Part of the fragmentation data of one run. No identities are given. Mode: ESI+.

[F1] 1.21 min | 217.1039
pic 217.1020 intensité 9999
pic 113.0373 intensité 1011
pic 194.9437 intensité 1011
pic 211.9449 intensité 901
pic 169.9439 intensité 791
pic 174.9390 intensité 725
pic 166.9877 intensité 527
pic 185.0426 intensité 483

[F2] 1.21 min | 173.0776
pic 173.0788 intensité 9999
pic 150.0136 intensité 1034
pic 142.9596 intensité 1000
pic 84.9581 intensité 603
pic 168.0170 intensité 586
pic 99.9889 intensité 569
pic 142.9842 intensité 569
pic 155.0711 intensité 569
pic 159.0409 intensité 517
pic 127.0736 intensité 500
pic 90.9011 intensité 483
pic 149.9844 intensité 483
pic 156.1328 intensité 483
pic 157.1411 intensité 396
pic 113.9654 intensité 379
pic 133.0090 intensité 379

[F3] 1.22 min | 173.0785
pic 173.0770 intensité 9999
pic 160.0719 intensité 917
pic 139.1266 intensité 789
pic 154.0768 intensité 746
pic 108.9798 intensité 682
pic 149.9376 intensité 640
pic 167.9540 intensité 640
pic 97.9938 intensité 554
pic 111.9339 intensité 554
pic 122.0213 intensité 533
pic 87.0421 intensité 512
pic 125.9823 intensité 490
pic 150.0063 intensité 256

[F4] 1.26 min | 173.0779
pic 173.0780 intensité 9999
pic 145.0846 intensité 3361
pic 150.0163 intensité 2464
pic 148.9773 intensité 1960
pic 136.0668 intensité 1204
pic 143.0845 intensité 1177
pic 146.0271 intensité 1092
pic 134.0686 intensité 980
pic 150.0717 intensité 980
pic 154.9648 intensité 756
pic 102.9666 intensité 672
pic 167.9817 intensité 560
pic 152.0649 intensité 364

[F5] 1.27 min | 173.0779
pic 173.0791 intensité 9999
pic 84.9591 intensité 1899
pic 145.0747 intensité 1742
pic 150.0147 intensité 1477
pic 102.9464 intensité 1267
pic 143.9683 intensité 1240
pic 159.0818 intensité 1135
pic 100.0746 intensité 1029
pic 131.9766 intensité 1003
pic 161.0826 intensité 950
pic 132.0009 intensité 923
pic 149.9400 intensité 897
pic 148.9813 intensité 871
pic 136.0701 intensité 844
pic 102.9666 intensité 792
pic 153.9496 intensité 712
pic 138.9588 intensité 660
pic 156.1391 intensité 660

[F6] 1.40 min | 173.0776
pic 173.0773 intensité 9999
pic 145.0761 intensité 2990
pic 150.0766 intensité 2346
pic 150.0096 intensité 2270
pic 161.0822 intensité 2193
pic 154.0818 intensité 1932
pic 116.0029 intensité 1350
pic 84.9573 intensité 1273
pic 97.9902 intensité 1012
pic 146.0804 intensité 675
pic 136.0711 intensité 613
pic 102.9480 intensité 583
pic 162.0084 intensité 583
pic 133.9774 intensité 506
pic 150.9442 intensité 506
pic 159.0836 intensité 506
pic 148.9729 intensité 491
pic 150.9734 intensité 491

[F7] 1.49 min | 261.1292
pic 261.1317 intensité 9999
pic 259.1094 intensité 1994
pic 254.9552 intensité 1387
pic 134.9465 intensité 1243
pic 216.1163 intensité 1156
pic 243.1679 intensité 1041
pic 245.8998 intensité 867
pic 183.1453 intensité 838
pic 237.9412 intensité 781
pic 252.9591 intensité 693
pic 207.1393 intensité 665

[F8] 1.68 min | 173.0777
pic 173.0795 intensité 9999
pic 150.0122 intensité 4006
pic 142.9837 intensité 2773
pic 84.9578 intensité 1456
pic 115.0067 intensité 1008
pic 158.0368 intensité 980
pic 102.9719 intensité 924
pic 84.9391 intensité 868
pic 155.9742 intensité 868
pic 88.0136 intensité 840
pic 125.9841 intensité 644
pic 151.8489 intensité 560
pic 104.0910 intensité 476
pic 145.0782 intensité 308

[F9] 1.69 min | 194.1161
pic 194.1186 intensité 9999
pic 87.0453 intensité 1999
pic 118.9613 intensité 1600
pic 133.0819 intensité 1333
pic 135.0414 intensité 1244
pic 189.0350 intensité 1244
pic 82.9339 intensité 978

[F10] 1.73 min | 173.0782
pic 173.0760 intensité 9999
pic 122.0194 intensité 1891
pic 133.9845 intensité 1461
pic 130.0508 intensité 1003
pic 153.9602 intensité 974
pic 154.9672 intensité 974
pic 128.9876 intensité 945
pic 143.9959 intensité 859
pic 130.9774 intensité 831
pic 168.0178 intensité 831
pic 148.9709 intensité 745
pic 146.0278 intensité 716

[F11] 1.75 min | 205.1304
pic 205.1328 intensité 9999
pic 178.1226 intensité 2358
pic 181.9481 intensité 1015
pic 174.9464 intensité 835
pic 186.9538 intensité 761
pic 185.9641 intensité 612
pic 158.0061 intensité 597
pic 153.9529 intensité 522
pic 199.9410 intensité 418

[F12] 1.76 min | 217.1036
pic 217.1026 intensité 9999
pic 206.9354 intensité 1516
pic 198.9176 intensité 1114
pic 177.0149 intensité 877
pic 201.9447 intensité 758

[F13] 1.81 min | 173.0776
pic 173.0767 intensité 9999
pic 84.9580 intensité 1653
pic 125.9584 intensité 1460
pic 134.0468 intensité 1433
pic 150.0152 intensité 1295
pic 97.0272 intensité 1102
pic 132.0039 intensité 1074
pic 131.9304 intensité 881
pic 151.8368 intensité 826
pic 156.9641 intensité 799
pic 148.9700 intensité 744
pic 167.0056 intensité 744
pic 146.9988 intensité 716
pic 96.9848 intensité 633
pic 134.0763 intensité 606

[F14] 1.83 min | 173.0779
pic 173.0779 intensité 9999
pic 125.9598 intensité 1545
pic 84.9599 intensité 917
pic 85.9606 intensité 730
pic 149.9667 intensité 662
pic 150.0788 intensité 662
pic 121.0260 intensité 594
pic 113.0968 intensité 577
pic 148.9756 intensité 577
pic 132.0062 intensité 543
pic 143.9728 intensité 543
pic 150.0153 intensité 526
pic 80.9940 intensité 509
pic 122.0147 intensité 441
pic 149.9373 intensité 373
pic 161.0875 intensité 221

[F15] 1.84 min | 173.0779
pic 173.0785 intensité 9999
pic 150.0125 intensité 4953
pic 84.9604 intensité 2629
pic 122.0205 intensité 1499
pic 169.9464 intensité 1499
pic 104.0132 intensité 1345
pic 148.9759 intensité 1223
pic 131.9353 intensité 1070
pic 143.0788 intensité 1009
pic 170.0893 intensité 1009
pic 126.9623 intensité 978
pic 161.9670 intensité 978
pic 149.9394 intensité 795
pic 155.9773 intensité 795
pic 168.0208 intensité 765

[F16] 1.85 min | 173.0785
pic 173.0777 intensité 9999
pic 150.0128 intensité 2578
pic 142.9816 intensité 1300
pic 102.9713 intensité 1076
pic 148.9767 intensité 964
pic 156.9787 intensité 964
pic 127.0011 intensité 919
pic 131.9743 intensité 807
pic 155.0629 intensité 785
pic 149.9402 intensité 561
pic 131.9260 intensité 426

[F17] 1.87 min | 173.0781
pic 173.0793 intensité 9999
pic 150.0153 intensité 1986
pic 132.0040 intensité 1402
pic 84.9615 intensité 1318
pic 149.9766 intensité 684
pic 136.0727 intensité 668
pic 162.0102 intensité 651
pic 155.9719 intensité 518
pic 130.9642 intensité 401
pic 143.9975 intensité 384
pic 131.9276 intensité 367
pic 104.0076 intensité 351

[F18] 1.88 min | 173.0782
pic 173.0784 intensité 9999
pic 102.9694 intensité 1171
pic 142.9865 intensité 1088
pic 159.0725 intensité 965
pic 149.9385 intensité 924
pic 150.0749 intensité 924
pic 131.9266 intensité 801
pic 120.9834 intensité 780
pic 150.0105 intensité 760
pic 117.9880 intensité 718
pic 122.0134 intensité 718
pic 142.9644 intensité 718
pic 143.9973 intensité 616
pic 155.9758 intensité 616
pic 167.9636 intensité 575
pic 158.9988 intensité 534
pic 132.0049 intensité 493
pic 148.9748 intensité 472

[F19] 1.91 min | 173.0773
pic 173.0781 intensité 9999
pic 150.0155 intensité 1772
pic 84.9598 intensité 1750
pic 107.9486 intensité 992
pic 156.9598 intensité 823
pic 167.9473 intensité 823
pic 131.9288 intensité 801
pic 149.9790 intensité 717
pic 154.9741 intensité 696
pic 125.9643 intensité 633
pic 126.9741 intensité 612
pic 134.9947 intensité 548
pic 102.9705 intensité 443
pic 167.9974 intensité 232

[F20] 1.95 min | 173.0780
pic 173.0775 intensité 9999
pic 150.0140 intensité 1959
pic 84.9601 intensité 1229
pic 122.0188 intensité 1011
pic 142.9860 intensité 980
pic 143.9983 intensité 902
pic 170.9904 intensité 762
pic 119.0879 intensité 591
pic 97.9925 intensité 560
pic 125.9836 intensité 544
pic 101.9884 intensité 513
pic 154.9704 intensité 513
pic 121.0196 intensité 498
pic 156.0816 intensité 435
pic 83.9285 intensité 280
pic 85.0354 intensité 187

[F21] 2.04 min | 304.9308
pic 263.9026 intensité 9999
pic 281.9107 intensité 2297
pic 264.9028 intensité 1340
pic 287.0999 intensité 915
pic 236.9965 intensité 830
pic 199.0885 intensité 787
pic 238.1471 intensité 766
pic 303.1424 intensité 766
pic 235.0883 intensité 745
pic 303.3139 intensité 723
pic 303.2187 intensité 660
pic 127.1090 intensité 596
pic 264.1706 intensité 596
pic 237.8792 intensité 574
pic 261.9340 intensité 574
pic 97.1027 intensité 553
pic 234.9545 intensité 553
pic 147.0691 intensité 511

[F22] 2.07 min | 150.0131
pic 150.0156 intensité 9999
pic 132.0063 intensité 3042
pic 138.0674 intensité 2212
pic 104.0085 intensité 2074
pic 99.0065 intensité 1981
pic 84.9578 intensité 1521
pic 108.9598 intensité 1474
pic 122.0186 intensité 1428
pic 87.0456 intensité 1383

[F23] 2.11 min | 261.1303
pic 261.1298 intensité 9999
pic 209.1653 intensité 1628
pic 233.1011 intensité 1498
pic 259.1115 intensité 1466
pic 234.9559 intensité 1108
pic 143.0445 intensité 945
pic 131.9723 intensité 879
pic 219.0490 intensité 879
pic 245.1312 intensité 651
pic 170.1120 intensité 619

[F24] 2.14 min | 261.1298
pic 261.1312 intensité 9999
pic 241.9059 intensité 1202
pic 203.1641 intensité 1139
pic 160.9139 intensité 1012
pic 200.1703 intensité 1012
pic 254.9446 intensité 1012
pic 237.9445 intensité 918
pic 259.1240 intensité 918
pic 245.1333 intensité 728
pic 234.9520 intensité 696
pic 183.9806 intensité 506
pic 234.0684 intensité 506
pic 167.9796 intensité 443

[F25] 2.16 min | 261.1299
pic 261.1276 intensité 9999
pic 125.1022 intensité 1828
pic 242.2361 intensité 1478
pic 172.9719 intensité 1362
pic 236.9473 intensité 1167
pic 236.9951 intensité 856
pic 251.9367 intensité 856

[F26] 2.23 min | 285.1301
pic 285.1305 intensité 9999
pic 261.0404 intensité 5473
pic 279.0536 intensité 2722
pic 194.9138 intensité 1230
pic 252.9736 intensité 1178
pic 188.0063 intensité 1073
pic 201.8609 intensité 1047
pic 181.1206 intensité 916
pic 244.9387 intensité 890
pic 264.9115 intensité 890
pic 109.1023 intensité 864
pic 175.0022 intensité 837
pic 113.9645 intensité 785
pic 159.0062 intensité 785
pic 231.1009 intensité 759
pic 263.0816 intensité 759
pic 173.1487 intensité 733
pic 193.0367 intensité 680

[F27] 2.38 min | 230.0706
pic 215.0201 intensité 9999
pic 105.0337 intensité 9726
pic 230.0683 intensité 5859
pic 179.0030 intensité 4333
pic 150.0640 intensité 3759
pic 149.0604 intensité 2315
pic 225.0652 intensité 2262
pic 212.0980 intensité 2098
pic 164.0295 intensité 1199
pic 97.1043 intensité 1117
pic 145.0436 intensité 1090
pic 78.0428 intensité 1035
pic 181.0330 intensité 1035
pic 212.0096 intensité 1008
pic 115.0550 intensité 926
pic 181.0068 intensité 926
pic 160.9937 intensité 899
pic 201.9494 intensité 872

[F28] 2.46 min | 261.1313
pic 261.1311 intensité 9999
pic 234.9462 intensité 1136
pic 123.1212 intensité 1069
pic 222.0298 intensité 802
pic 259.1167 intensité 802
pic 86.0978 intensité 668
pic 173.0664 intensité 623
pic 203.0518 intensité 623
pic 236.9367 intensité 623

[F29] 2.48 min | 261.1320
pic 261.1332 intensité 9999
pic 140.0627 intensité 1138
pic 237.9403 intensité 1018
pic 236.1140 intensité 898
pic 236.9375 intensité 898
pic 123.8921 intensité 748
pic 131.0853 intensité 659

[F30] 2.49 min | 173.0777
pic 173.0775 intensité 9999
pic 150.0115 intensité 1404
pic 145.0743 intensité 1158
pic 132.0002 intensité 1070
pic 90.9015 intensité 929
pic 122.0235 intensité 912
pic 150.9886 intensité 877
pic 155.9741 intensité 719
pic 131.0026 intensité 702
pic 113.9418 intensité 684
pic 132.9701 intensité 597
pic 95.0473 intensité 579
pic 149.0133 intensité 579
pic 149.9164 intensité 579
pic 161.0483 intensité 579
pic 88.0139 intensité 509
pic 153.9561 intensité 456
pic 142.9651 intensité 438

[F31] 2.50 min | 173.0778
pic 173.0788 intensité 9999
pic 150.0117 intensité 3254
pic 122.0208 intensité 1257
pic 167.9530 intensité 798
pic 126.9980 intensité 738
pic 154.9693 intensité 479
pic 132.0034 intensité 439
pic 130.9664 intensité 419
pic 149.9321 intensité 419
pic 105.0283 intensité 399
pic 127.1100 intensité 399

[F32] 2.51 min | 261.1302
pic 261.1306 intensité 9999
pic 253.0817 intensité 1208
pic 223.0371 intensité 750
pic 254.9604 intensité 729
pic 128.0066 intensité 709
pic 124.0839 intensité 687
pic 136.1094 intensité 687
pic 170.9933 intensité 562
pic 259.1046 intensité 458
pic 255.9111 intensité 375

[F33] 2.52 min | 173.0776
pic 173.0784 intensité 9999
pic 150.0118 intensité 3352
pic 151.0210 intensité 1537
pic 149.9404 intensité 1019
pic 142.9736 intensité 833
pic 126.9264 intensité 685
pic 90.9022 intensité 630
pic 150.9836 intensité 611
pic 155.9747 intensité 593
pic 168.0215 intensité 537
pic 95.0843 intensité 518
pic 104.0079 intensité 407
pic 150.8439 intensité 389
pic 166.9911 intensité 389
pic 167.9490 intensité 389

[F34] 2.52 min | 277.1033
pic 277.1046 intensité 9999
pic 211.9235 intensité 1893
pic 234.9481 intensité 1554
pic 231.9299 intensité 1529
pic 274.3095 intensité 1262
pic 229.0892 intensité 1213
pic 202.9865 intensité 1189
pic 125.1262 intensité 1044
pic 270.1497 intensité 947
pic 163.0257 intensité 922
pic 169.9316 intensité 898
pic 257.9606 intensité 850
pic 188.9790 intensité 777
pic 155.0860 intensité 704
pic 168.9190 intensité 679
pic 181.0511 intensité 631
pic 207.0132 intensité 631
pic 213.0237 intensité 631

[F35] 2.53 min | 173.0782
pic 173.0764 intensité 9999
pic 149.9388 intensité 1993
pic 150.0143 intensité 1601
pic 84.9570 intensité 871
pic 115.0092 intensité 854
pic 150.0601 intensité 676
pic 151.0450 intensité 641
pic 95.0858 intensité 623
pic 138.9810 intensité 551
pic 145.9901 intensité 551
pic 107.9496 intensité 427
pic 131.9797 intensité 427
pic 148.9686 intensité 231

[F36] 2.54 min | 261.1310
pic 261.1329 intensité 9999
pic 236.9300 intensité 2512
pic 258.0435 intensité 1644
pic 188.9496 intensité 1598
pic 237.1637 intensité 1553
pic 170.9608 intensité 1369
pic 259.1049 intensité 1369
pic 203.9259 intensité 1278
pic 219.9241 intensité 1233
pic 254.9510 intensité 1233
pic 176.9393 intensité 1050
pic 236.9007 intensité 639
pic 197.9050 intensité 548

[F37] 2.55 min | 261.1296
pic 261.1288 intensité 9999
pic 259.1107 intensité 1061
pic 134.0327 intensité 825
pic 230.0812 intensité 806
pic 238.8839 intensité 806
pic 119.0852 intensité 786
pic 133.0331 intensité 668
pic 252.9472 intensité 648
pic 236.9505 intensité 629
pic 237.0248 intensité 550
pic 249.9446 intensité 530
pic 209.0355 intensité 491
pic 247.8696 intensité 491
pic 227.1274 intensité 452
pic 248.1762 intensité 393

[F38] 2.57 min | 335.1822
pic 335.1828 intensité 9999
pic 333.1687 intensité 2102
pic 107.0456 intensité 1471
pic 123.1155 intensité 1231
pic 333.1406 intensité 1231
pic 308.7193 intensité 1201
pic 95.0456 intensité 1171
pic 109.0718 intensité 1141
pic 197.0860 intensité 1141
pic 130.1183 intensité 1111
pic 199.1734 intensité 1111
pic 147.1194 intensité 1081
pic 305.8936 intensité 1081
pic 309.0862 intensité 1051
pic 105.0310 intensité 1021
pic 295.1029 intensité 991
pic 160.9955 intensité 961
pic 224.1238 intensité 961

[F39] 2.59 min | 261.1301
pic 261.1291 intensité 9999
pic 259.1172 intensité 1244
pic 152.9950 intensité 814
pic 225.0392 intensité 814
pic 116.9641 intensité 679
pic 123.0763 intensité 679
pic 143.0433 intensité 633
pic 219.1954 intensité 611
pic 254.9656 intensité 520
pic 237.9453 intensité 430

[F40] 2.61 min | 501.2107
pic 501.2109 intensité 9999
pic 499.1817 intensité 2510
pic 376.8813 intensité 1092
pic 185.0414 intensité 1034
pic 327.0877 intensité 881
pic 400.1422 intensité 881
pic 425.7893 intensité 862
pic 327.8817 intensité 824
pic 309.1747 intensité 785
pic 225.9891 intensité 766
pic 119.0560 intensité 747
pic 151.0753 intensité 747
pic 270.0757 intensité 747
pic 151.0368 intensité 709
pic 268.0948 intensité 690
pic 312.2147 intensité 690
pic 301.0726 intensité 671
pic 250.9102 intensité 632

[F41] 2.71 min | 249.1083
pic 249.1086 intensité 9999
pic 140.0596 intensité 1233
pic 153.0242 intensité 1123
pic 185.9948 intensité 1069
pic 209.0358 intensité 1069
pic 114.9468 intensité 1041
pic 122.9961 intensité 986
pic 191.0628 intensité 876
pic 241.0835 intensité 822
pic 191.1089 intensité 685
pic 222.9196 intensité 630
pic 131.9709 intensité 603
pic 197.0092 intensité 521
pic 205.1292 intensité 329

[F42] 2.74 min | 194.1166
pic 194.1144 intensité 9999
pic 135.0412 intensité 4057
pic 105.0320 intensité 1688
pic 163.0412 intensité 1266
pic 95.0827 intensité 1169
pic 87.0390 intensité 1104
pic 135.0654 intensité 1104
pic 177.1479 intensité 746

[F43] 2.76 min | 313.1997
pic 313.1960 intensité 9999
pic 271.1520 intensité 2768
pic 311.1380 intensité 1604
pic 311.2235 intensité 1487
pic 84.0833 intensité 1399
pic 311.0812 intensité 1166
pic 182.1538 intensité 1137
pic 243.1322 intensité 1020
pic 96.0430 intensité 962
pic 128.0648 intensité 962
pic 207.1528 intensité 962
pic 250.1513 intensité 962
pic 272.8945 intensité 933
pic 289.8954 intensité 904
pic 237.0508 intensité 875
pic 230.1390 intensité 845
pic 261.0983 intensité 816
pic 225.0868 intensité 787

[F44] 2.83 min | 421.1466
pic 421.1474 intensité 9999
pic 419.2336 intensité 2042
pic 419.2077 intensité 1228
pic 261.8882 intensité 496
pic 401.2507 intensité 484
pic 237.1558 intensité 460
pic 271.0532 intensité 413
pic 156.9870 intensité 401
pic 418.7438 intensité 401
pic 275.9548 intensité 390
pic 266.0675 intensité 366
pic 163.9110 intensité 354
pic 225.0731 intensité 354
pic 418.3585 intensité 342
pic 186.0963 intensité 319
pic 229.1156 intensité 319
pic 355.1948 intensité 319
pic 183.0967 intensité 307

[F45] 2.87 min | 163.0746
pic 163.0730 intensité 9999
pic 105.0348 intensité 4428
pic 77.0406 intensité 1306
pic 95.0510 intensité 826

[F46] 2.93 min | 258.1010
pic 163.0748 intensité 9999
pic 164.0791 intensité 8568
pic 258.1003 intensité 7802
pic 95.0491 intensité 5273
pic 157.0523 intensité 4284
pic 216.0272 intensité 4174
pic 202.1120 intensité 3955
pic 221.1533 intensité 3625
pic 106.0350 intensité 3515
pic 251.9236 intensité 3296
pic 215.0213 intensité 3076
pic 253.9442 intensité 2966
pic 105.0346 intensité 2856
pic 154.9439 intensité 2856
pic 160.9731 intensité 2856
pic 243.0826 intensité 2746
pic 197.0816 intensité 2636
pic 183.0638 intensité 2527

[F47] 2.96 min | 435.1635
pic 435.1578 intensité 9999
pic 433.2513 intensité 630
pic 433.1856 intensité 595
pic 209.1177 intensité 578
pic 163.0771 intensité 535
pic 207.0853 intensité 414
pic 321.1755 intensité 380
pic 166.0615 intensité 371
pic 105.0308 intensité 362
pic 419.2387 intensité 354
pic 104.0688 intensité 328
pic 102.0547 intensité 311
pic 180.1101 intensité 302
pic 309.1679 intensité 302
pic 123.0794 intensité 293
pic 265.1342 intensité 293
pic 361.2095 intensité 276
pic 240.1231 intensité 242

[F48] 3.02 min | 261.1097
pic 261.1120 intensité 9999
pic 254.9644 intensité 303
pic 242.1534 intensité 288
pic 143.0683 intensité 259
pic 251.1073 intensité 259
pic 199.1631 intensité 236
pic 259.1165 intensité 236
pic 250.8991 intensité 229
pic 176.0710 intensité 192
pic 87.0489 intensité 177
pic 133.0999 intensité 177

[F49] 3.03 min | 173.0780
pic 173.0788 intensité 9999
pic 150.0143 intensité 2096
pic 153.9567 intensité 1703
pic 113.9411 intensité 1398
pic 151.0176 intensité 1179
pic 88.0152 intensité 1092
pic 132.0006 intensité 1005
pic 93.9581 intensité 699

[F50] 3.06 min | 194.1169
pic 194.1191 intensité 9999
pic 135.0416 intensité 6733
pic 163.1124 intensité 1528
pic 121.0354 intensité 1446
pic 169.9666 intensité 1405
pic 137.0838 intensité 1240
pic 109.0742 intensité 950
pic 107.0475 intensité 909

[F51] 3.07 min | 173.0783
pic 173.0778 intensité 9999
pic 99.0013 intensité 1290
pic 149.9378 intensité 1255
pic 150.0128 intensité 1147
pic 105.0337 intensité 1111
pic 119.1127 intensité 1111
pic 166.9554 intensité 1003
pic 80.9898 intensité 932
pic 84.9613 intensité 896
pic 85.9440 intensité 860

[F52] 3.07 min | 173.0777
pic 173.0784 intensité 9999
pic 150.0153 intensité 3401
pic 132.0047 intensité 1507
pic 153.9569 intensité 468
pic 126.9632 intensité 387
pic 131.9290 intensité 326

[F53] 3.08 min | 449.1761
pic 449.1754 intensité 9999
pic 447.2787 intensité 918
pic 447.1852 intensité 812
pic 389.1868 intensité 766
pic 109.0653 intensité 750
pic 223.0888 intensité 720
pic 391.2232 intensité 704
pic 169.9937 intensité 674
pic 265.1457 intensité 674
pic 447.2453 intensité 659
pic 179.0166 intensité 628
pic 331.1985 intensité 628
pic 447.0693 intensité 628
pic 238.9836 intensité 597
pic 345.2187 intensité 582
pic 121.0585 intensité 567
pic 142.0702 intensité 521
pic 165.0866 intensité 521

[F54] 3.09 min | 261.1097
pic 149.0130 intensité 9999
pic 167.1018 intensité 7996
pic 198.0740 intensité 7091
pic 204.9435 intensité 6361
pic 253.0728 intensité 5634
pic 209.1648 intensité 4362
pic 149.1025 intensité 3637
pic 245.2358 intensité 3089
pic 248.0580 intensité 2181

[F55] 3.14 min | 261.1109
pic 160.9957 intensité 9999
pic 199.0631 intensité 9554
pic 243.9292 intensité 7779
pic 191.1053 intensité 7554
pic 158.9279 intensité 6444
pic 218.9161 intensité 6219
pic 254.9439 intensité 5999
pic 259.1138 intensité 5554
pic 187.1109 intensité 4000
pic 249.9080 intensité 4000

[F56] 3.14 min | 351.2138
pic 351.2135 intensité 9999
pic 349.1671 intensité 1617
pic 349.2077 intensité 990
pic 333.2080 intensité 660
pic 99.0420 intensité 627
pic 111.0786 intensité 611
pic 303.8361 intensité 561
pic 335.2346 intensité 561
pic 248.9729 intensité 544
pic 194.0476 intensité 528
pic 169.1973 intensité 495
pic 137.1271 intensité 478
pic 148.0321 intensité 478
pic 232.9881 intensité 462
pic 233.0349 intensité 446
pic 296.2224 intensité 330
pic 307.1368 intensité 313
pic 290.1418 intensité 280

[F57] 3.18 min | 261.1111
pic 215.0499 intensité 9999
pic 259.1198 intensité 9583
pic 153.0537 intensité 8535
pic 201.0953 intensité 7911
pic 254.9624 intensité 7707
pic 214.2044 intensité 4584
pic 192.0902 intensité 2916

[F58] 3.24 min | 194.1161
pic 194.1179 intensité 9999
pic 83.0736 intensité 3188
pic 170.0680 intensité 2126
pic 128.0295 intensité 1927
pic 82.0650 intensité 1229
pic 131.9506 intensité 1229
pic 136.1090 intensité 1229
pic 172.9821 intensité 1229
pic 135.0406 intensité 1196
pic 89.0552 intensité 930
pic 175.0687 intensité 930
pic 107.0844 intensité 864

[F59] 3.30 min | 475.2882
pic 475.2852 intensité 9999
pic 247.0847 intensité 856
pic 453.9807 intensité 801
pic 170.1278 intensité 747
pic 334.9292 intensité 729
pic 152.0672 intensité 655
pic 173.1208 intensité 655
pic 383.1548 intensité 655
pic 311.1635 intensité 638
pic 388.8031 intensité 619
pic 217.1921 intensité 583
pic 201.0875 intensité 565
pic 91.0512 intensité 547
pic 255.1565 intensité 547
pic 262.1069 intensité 528
pic 413.2757 intensité 528
pic 200.1151 intensité 510
pic 455.2926 intensité 492

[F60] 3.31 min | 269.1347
pic 269.1354 intensité 9999
pic 180.9471 intensité 968
pic 109.0994 intensité 819
pic 263.0536 intensité 819
pic 245.0779 intensité 794
pic 228.9380 intensité 745
pic 168.0984 intensité 695
pic 228.0199 intensité 645
pic 224.1438 intensité 620
pic 151.0062 intensité 546

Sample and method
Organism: Homo sapiens
Instrument: maXis
Study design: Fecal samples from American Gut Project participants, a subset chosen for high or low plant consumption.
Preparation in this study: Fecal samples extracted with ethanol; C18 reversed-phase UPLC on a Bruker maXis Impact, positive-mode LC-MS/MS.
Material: feces
Method: C18 RP-UPLC, Bruker maXis Impact, positive mode
Extract: ethanol
Data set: AGP high/low plant consumption subset
Tags: fecal, human
